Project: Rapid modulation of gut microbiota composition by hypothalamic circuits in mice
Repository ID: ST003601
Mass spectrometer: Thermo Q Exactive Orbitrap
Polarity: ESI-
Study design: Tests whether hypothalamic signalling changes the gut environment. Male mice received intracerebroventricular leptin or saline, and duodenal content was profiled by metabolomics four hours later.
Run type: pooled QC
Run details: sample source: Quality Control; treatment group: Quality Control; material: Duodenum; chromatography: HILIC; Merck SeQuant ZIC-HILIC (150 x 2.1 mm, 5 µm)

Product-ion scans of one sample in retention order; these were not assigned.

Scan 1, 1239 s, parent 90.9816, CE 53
**major** 59.7148 65.5492 71.0237 71.5686 77.8636

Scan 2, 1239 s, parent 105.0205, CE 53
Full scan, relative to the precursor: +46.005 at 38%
**major** 59.0138
**moderate** 91.9927
**minor** 55.0442 81.0462

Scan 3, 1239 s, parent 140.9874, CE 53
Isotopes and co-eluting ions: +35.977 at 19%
**major** 55.3250 61.3559 83.1208 91.9906 98.3230 111.0840 136.6381

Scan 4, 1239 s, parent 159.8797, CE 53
**major** 61.9884 91.9903 141.8700
**moderate** 97.1261 152.9557 159.8797

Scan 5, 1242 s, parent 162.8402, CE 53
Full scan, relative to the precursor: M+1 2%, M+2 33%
**major** 162.8404
**moderate** 61.9884
**minor** 55.0187 63.0997 89.4989 106.8136 111.7118

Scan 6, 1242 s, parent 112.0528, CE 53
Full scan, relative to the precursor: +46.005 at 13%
**major** 112.0531
**moderate** 91.9902
**minor** 71.1013 79.3513 84.1753

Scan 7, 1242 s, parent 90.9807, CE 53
**major** 63.8169

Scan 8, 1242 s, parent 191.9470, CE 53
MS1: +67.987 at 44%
**major** 61.9883
**moderate** 145.8639
**minor** 163.8745

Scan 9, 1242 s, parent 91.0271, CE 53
**major** 52.8894 54.3266 63.9074 83.0775 88.7249

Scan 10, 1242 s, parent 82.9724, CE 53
**major** 57.3409 64.7536 65.2388 66.7826 72.1360 73.5821 79.5976

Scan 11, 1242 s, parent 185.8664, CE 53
**major** 57.9755 61.9882 139.8740
**moderate** 51.9133 91.9909 93.9094 128.8386 157.8840

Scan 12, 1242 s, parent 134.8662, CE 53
**major** 65.0145 89.0253 92.0262 134.8668
**moderate** 66.0099
**minor** 51.9374

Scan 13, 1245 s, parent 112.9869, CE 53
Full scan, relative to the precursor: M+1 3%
**major** 68.9959

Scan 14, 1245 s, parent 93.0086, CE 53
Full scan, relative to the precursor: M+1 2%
**major** 51.7808 53.5751 55.8539 60.2588 66.6618 69.7357 79.2012 88.0925

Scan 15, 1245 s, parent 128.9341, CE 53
**major** 84.9439 91.9908
**moderate** 56.0671 57.0100

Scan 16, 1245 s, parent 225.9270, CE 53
**major** 61.9884
**moderate** 91.9907
**minor** 51.9002 67.9986 88.8660 150.0074 151.1706

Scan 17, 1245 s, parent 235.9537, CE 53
**major** 61.9884
**minor** 51.8505 51.9547 55.3571 58.5163 60.8820 82.3942 95.6111 102.6036 111.2419 152.7004 153.1708 192.6221

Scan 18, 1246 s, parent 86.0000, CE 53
**major** 86.0001
**moderate** 52.5475 53.4831 56.1574 83.5531 83.8516 84.0098

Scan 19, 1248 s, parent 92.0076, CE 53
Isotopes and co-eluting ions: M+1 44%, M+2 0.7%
**major** 51.1302 54.0768 76.2774 78.2266 79.9088 84.3561

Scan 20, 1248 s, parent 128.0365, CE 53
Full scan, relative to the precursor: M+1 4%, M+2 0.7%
**major** 128.0367
**minor** 68.9760 90.7193 92.2616

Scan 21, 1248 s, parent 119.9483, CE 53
**major** 61.9883
**minor** 52.7874 91.9921

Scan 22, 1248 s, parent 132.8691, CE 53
**major** 68.9959 132.8693
**moderate** 71.9221 101.1366 121.9913

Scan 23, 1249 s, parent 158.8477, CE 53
**major** 57.2193 63.6248 64.2903 70.3746 71.4951 75.4912 91.9910 105.3046 131.4083 133.7411 158.8488

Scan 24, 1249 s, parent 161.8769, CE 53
**major** 91.0789 143.8671 161.8775

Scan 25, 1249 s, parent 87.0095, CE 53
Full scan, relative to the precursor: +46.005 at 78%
**major** 53.9565 60.7873 62.3675 64.8243 68.3492 68.4482

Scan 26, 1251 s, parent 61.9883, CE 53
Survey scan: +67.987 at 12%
**major** 61.9884

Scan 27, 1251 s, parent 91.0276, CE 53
**major** 51.1518 61.3415 75.2486

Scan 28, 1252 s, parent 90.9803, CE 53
**major** 54.2818 57.1192 82.7632

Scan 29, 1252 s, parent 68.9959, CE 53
**major** 52.9458 56.2604 62.2197

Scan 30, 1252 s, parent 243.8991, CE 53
**major** 61.9884
**moderate** 50.6564 53.7060 93.9057 124.6133 144.3960 189.5101 212.2073 213.7410

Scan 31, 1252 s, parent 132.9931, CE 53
**major** 68.9959 91.9921 99.8794
**moderate** 71.0141

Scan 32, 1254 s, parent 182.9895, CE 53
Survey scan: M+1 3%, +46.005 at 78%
**major** 68.9959
**moderate** 112.9870

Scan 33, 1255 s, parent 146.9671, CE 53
**major** 61.9883

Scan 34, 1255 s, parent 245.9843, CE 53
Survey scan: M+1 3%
**major** 61.9884
**minor** 68.9959

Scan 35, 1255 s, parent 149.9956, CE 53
**major** 56.1870 57.0653 73.6492 91.9893 91.9944 115.3559

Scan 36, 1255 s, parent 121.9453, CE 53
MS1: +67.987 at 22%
**major** 61.9882 91.9917 94.0305

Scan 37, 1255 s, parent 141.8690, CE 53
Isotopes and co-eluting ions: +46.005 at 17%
**major** 54.0808 56.4559 89.1336 91.9933 120.2421

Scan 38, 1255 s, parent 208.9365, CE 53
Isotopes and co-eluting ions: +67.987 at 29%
**major** 61.9883
**moderate** 91.9914 117.0774
**minor** 72.9633

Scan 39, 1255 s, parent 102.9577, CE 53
**major** 52.3522 52.8843 62.3740 74.2752 85.1751 91.9903 97.3086

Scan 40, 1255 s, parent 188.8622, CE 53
**major** 61.9884
**moderate** 62.9475 87.0842 126.1421 132.1498 153.9730

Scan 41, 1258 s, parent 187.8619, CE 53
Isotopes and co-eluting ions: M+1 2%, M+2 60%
**major** 61.9884 141.8694 159.8800
**minor** 187.8621

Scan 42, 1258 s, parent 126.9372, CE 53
**major** 82.9465
**moderate** 68.0705
**minor** 65.9377

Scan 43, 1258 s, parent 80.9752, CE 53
**major** 67.6190

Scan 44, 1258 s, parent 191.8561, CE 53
**major** 61.9884
**moderate** 145.8636 163.8743
**minor** 70.0783

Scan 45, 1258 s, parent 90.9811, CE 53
**major** 52.3377 57.4317

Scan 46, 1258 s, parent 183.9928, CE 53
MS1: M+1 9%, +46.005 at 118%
**major** 68.9958 69.9993
**moderate** 57.9756 91.9894 113.9903
**minor** 91.9943 109.0686 119.1144 172.8636

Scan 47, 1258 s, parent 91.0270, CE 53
**major** 63.2205 76.0803 77.7627 84.5141

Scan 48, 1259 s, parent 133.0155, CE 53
**major** 68.9960 112.9860 126.0893

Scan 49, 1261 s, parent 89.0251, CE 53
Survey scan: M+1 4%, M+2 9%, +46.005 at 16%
**major** 89.0251
**minor** 68.8567 71.0141 71.3485 72.6373 77.9209 80.6164

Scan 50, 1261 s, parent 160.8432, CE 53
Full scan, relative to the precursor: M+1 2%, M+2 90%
**major** 160.8435
**minor** 54.9391 55.9159 67.0106

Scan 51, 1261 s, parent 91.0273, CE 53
**major** 57.3154

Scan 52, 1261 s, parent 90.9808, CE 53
**major** 53.8085 58.8930 60.4112 62.6962 66.9840 74.9269

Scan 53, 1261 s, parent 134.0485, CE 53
**major** 107.0380 134.0488
**moderate** 83.9258 91.9909 113.9559

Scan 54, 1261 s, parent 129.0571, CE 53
**major** 84.9437 91.9909
**moderate** 58.0389 60.9646

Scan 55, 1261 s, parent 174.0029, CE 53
**major** 61.9884
**moderate** 91.9911 109.9052
**minor** 76.0758

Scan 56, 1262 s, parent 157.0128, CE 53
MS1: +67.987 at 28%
**major** 89.0253 93.3396 121.0457

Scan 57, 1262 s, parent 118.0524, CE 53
**major** 70.9014 74.0251 91.9930 107.0744

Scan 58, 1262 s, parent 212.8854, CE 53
**major** 61.9885 91.9898 120.9003
**moderate** 57.9755 61.9855

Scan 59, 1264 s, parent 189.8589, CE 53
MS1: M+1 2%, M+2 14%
**major** 61.9884 143.8665 161.8771
**minor** 189.8592

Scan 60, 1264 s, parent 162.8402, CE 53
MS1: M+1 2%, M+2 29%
**major** 162.8405
**moderate** 61.9884
**minor** 57.0611 65.9923 91.9925 96.0925 112.0091

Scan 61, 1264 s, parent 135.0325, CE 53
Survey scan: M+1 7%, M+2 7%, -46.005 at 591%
**major** 65.0146 92.0262 135.0325
**moderate** 66.0098 89.0250 91.9900
**minor** 54.0420

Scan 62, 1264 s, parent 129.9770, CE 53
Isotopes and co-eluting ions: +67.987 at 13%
**major** 61.9884

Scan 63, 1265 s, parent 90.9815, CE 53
**major** 70.5813 73.8581
